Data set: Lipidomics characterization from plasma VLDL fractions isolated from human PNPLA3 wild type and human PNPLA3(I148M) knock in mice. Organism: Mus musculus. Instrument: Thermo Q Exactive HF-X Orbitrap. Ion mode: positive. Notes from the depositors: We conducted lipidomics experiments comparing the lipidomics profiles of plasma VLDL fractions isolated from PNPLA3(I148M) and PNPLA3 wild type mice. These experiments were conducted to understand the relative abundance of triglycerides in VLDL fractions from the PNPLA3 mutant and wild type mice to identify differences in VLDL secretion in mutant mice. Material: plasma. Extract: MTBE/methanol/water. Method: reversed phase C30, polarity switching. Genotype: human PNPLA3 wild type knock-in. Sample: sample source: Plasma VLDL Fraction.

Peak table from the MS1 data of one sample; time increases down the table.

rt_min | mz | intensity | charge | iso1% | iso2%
13.92 | 437.361 | 2.4e5 | - | - | -
13.95 | 969.860 | 2.3e5 | - | - | -
13.95 | 548.484 | 2.3e5 | - | - | -
13.96 | 658.541 | 5.3e5 | 1 | 48 | -
13.96 | 341.193 | 2.4e5 | - | - | -
13.97 | 393.338 | 3.0e5 | - | - | -
13.99 | 576.556 | 4.6e5 | - | - | -
14.03 | 276.119 | 3.8e5 | - | - | -
14.08 | 374.303 | 3.2e5 | - | - | -
14.08 | 255.106 | 2.9e5 | - | - | -
14.11 | 215.079 | 2.6e5 | - | - | -
14.11 | 584.562 | 2.5e5 | - | - | -
14.11 | 279.106 | 2.4e5 | - | - | -
14.11 | 207.085 | 2.2e5 | - | - | -
14.12 | 253.127 | 3.3e5 | - | - | -
14.12 | 283.224 | 2.6e5 | - | - | -
14.12 | 856.583 | 2.4e5 | - | - | -
14.12 | 325.162 | 2.3e5 | - | - | -
14.14 | 443.183 | 3.2e5 | - | - | -
14.14 | 744.591 | 3.1e5 | - | - | -
14.14 | 565.480 | 2.8e5 | - | - | -
14.14 | 576.515 | 2.5e5 | - | - | -
14.14 | 814.604 | 2.2e5 | - | - | -
14.15 | 275.123 | 3.1e5 | - | - | -
14.15 | 283.263 | 2.5e5 | - | - | -
14.17 | 731.607 | 6.7e5 | 1 | 42 | -
14.17 | 574.541 | 2.5e5 | - | - | -
14.17 | 811.604 | 2.3e5 | - | - | -
14.23 | 559.519 | 6.4e5 | - | - | -
14.23 | 409.312 | 2.4e5 | - | - | -
14.24 | 601.472 | 2.2e5 | - | - | -
14.26 | 235.130 | 2.8e5 | - | - | -
14.26 | 425.287 | 2.6e5 | - | - | -
14.26 | 633.576 | 2.3e5 | - | - | -
14.26 | 269.197 | 2.2e5 | - | - | -
14.27 | 560.524 | 6.2e5 | - | - | -
14.27 | 336.311 | 3.5e5 | - | - | -
14.27 | 229.155 | 3.1e5 | - | - | -
14.27 | 574.541 | 2.3e5 | - | - | -
14.27 | 751.633 | 2.3e5 | - | - | -
14.29 | 794.651 | 2.7e5 | - | - | -
14.29 | 761.672 | 2.3e5 | - | - | -
14.29 | 210.160 | 2.2e5 | - | - | -
14.30 | 782.568 | 8.4e5 | 1 | 60 | -
14.30 | 269.172 | 2.6e5 | - | - | -
14.30 | 720.634 | 2.2e5 | - | - | -
14.32 | 345.188 | 2.5e5 | - | - | -
14.35 | 297.122 | 2.7e5 | - | - | -
14.35 | 497.424 | 2.6e5 | - | - | -
14.35 | 579.574 | 2.3e5 | - | - | -
14.35 | 490.481 | 2.3e5 | - | - | -
14.36 | 509.494 | 2.3e5 | - | - | -
14.38 | 639.496 | 3.7e5 | - | - | -
14.38 | 360.180 | 3.2e5 | - | - | -
14.38 | 590.572 | 2.9e5 | - | - | -
14.38 | 333.188 | 2.2e5 | - | - | -
14.39 | 634.540 | 1.2e6 | 1 | 49 | -
14.39 | 564.556 | 3.3e5 | - | - | -
14.39 | 354.336 | 3.0e5 | - | - | -
14.39 | 265.003 | 2.8e5 | - | - | -
14.39 | 617.514 | 2.8e5 | - | - | -
14.40 | 615.487 | 5.2e5 | - | - | -
14.40 | 319.172 | 3.3e5 | - | - | -
14.40 | 265.202 | 2.5e5 | - | - | -
14.42 | 792.554 | 8.3e5 | 1 | 52 | -
14.42 | 725.688 | 2.7e5 | - | - | -
14.42 | 545.541 | 2.4e5 | - | - | -
14.42 | 313.161 | 2.4e5 | - | - | -
14.42 | 593.564 | 2.3e5 | - | - | -
14.43 | 1097.974 | 9.0e5 | 1 | 89 | 62
14.43 | 537.536 | 8.1e5 | 1 | 49 | -
14.43 | 537.395 | 5.9e5 | - | - | -
14.43 | 251.466 | 5.2e5 | - | - | -
14.43 | 532.439 | 4.4e5 | - | - | -
14.43 | 415.303 | 3.9e5 | - | - | -
14.43 | 280.096 | 3.5e5 | - | - | -
14.43 | 814.606 | 3.5e5 | - | - | -
14.43 | 547.520 | 3.4e5 | - | - | -
14.43 | 256.175 | 3.4e5 | - | - | -
14.43 | 563.507 | 2.8e5 | - | - | -
14.43 | 623.555 | 2.8e5 | - | - | -
14.43 | 617.635 | 2.6e5 | - | - | -
14.43 | 203.139 | 2.6e5 | - | - | -
14.45 | 227.070 | 1.0e6 | - | - | -
14.45 | 984.759 | 9.1e5 | - | - | -
14.45 | 1055.939 | 4.7e5 | - | - | -
14.45 | 226.951 | 3.6e5 | - | - | -
14.45 | 241.202 | 3.3e5 | - | - | -
14.45 | 549.517 | 2.7e5 | - | - | -
14.46 | 224.860 | 6.1e5 | - | - | -
14.46 | 232.154 | 2.5e5 | - | - | -
14.46 | 423.344 | 2.5e5 | - | - | -
14.48 | 1113.971 | 5.7e5 | 1 | 58 | -
14.48 | 350.298 | 2.6e5 | - | - | -
14.48 | 301.490 | 2.2e5 | - | - | -
14.49 | 684.612 | 1.1e6 | - | - | -
14.49 | 983.780 | 7.4e5 | - | - | -
14.49 | 1085.960 | 6.5e5 | - | - | -
14.49 | 224.863 | 5.3e5 | - | - | -
14.49 | 1138.044 | 5.3e5 | - | - | -
